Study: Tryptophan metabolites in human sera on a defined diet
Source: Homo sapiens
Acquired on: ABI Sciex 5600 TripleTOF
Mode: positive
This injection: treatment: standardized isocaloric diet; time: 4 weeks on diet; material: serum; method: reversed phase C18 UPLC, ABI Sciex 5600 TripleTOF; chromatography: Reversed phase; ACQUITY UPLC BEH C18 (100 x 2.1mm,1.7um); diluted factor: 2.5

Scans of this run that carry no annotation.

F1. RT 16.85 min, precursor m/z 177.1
55.9 999
177.0 593

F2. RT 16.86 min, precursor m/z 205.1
121.0 767
149.0 426
205.0 999
205.1 749

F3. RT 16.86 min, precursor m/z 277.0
56.9 113
77.0 66
81.0 203
277.1 999

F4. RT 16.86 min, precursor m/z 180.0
51.0 280
53.0 95
65.0 210
67.0 909
77.0 745
79.0 580
81.0 999
91.0 934
93.0 881
105.0 201
107.0 473
119.0 142
121.0 646
135.1 607

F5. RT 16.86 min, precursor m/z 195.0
51.0 242
65.0 248
67.0 151
77.0 999
79.0 109
95.0 840
121.0 846
121.0 203
149.0 338
167.0 676
167.0 398
195.0 258

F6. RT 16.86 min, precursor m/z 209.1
55.0 271
56.0 273
56.9 552
81.9 248
81.9 165
91.0 174
95.0 356
96.9 270
107.0 142
132.8 105
147.5 999
209.0 528

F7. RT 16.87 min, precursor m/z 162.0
77.0 393
147.0 272
162.0 999

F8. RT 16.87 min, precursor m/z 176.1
51.0 134
176.0 999

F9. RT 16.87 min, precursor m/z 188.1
51.0 67
67.0 154
92.0 90
93.0 999
188.0 645

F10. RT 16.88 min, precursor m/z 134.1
64.9 999
77.0 256

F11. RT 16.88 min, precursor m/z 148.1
56.0 423
65.0 456
78.0 999
92.0 814
148.0 516

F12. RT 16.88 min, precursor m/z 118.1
55.0 84
58.0 999
59.0 131
59.9 175
76.9 472
118.0 800
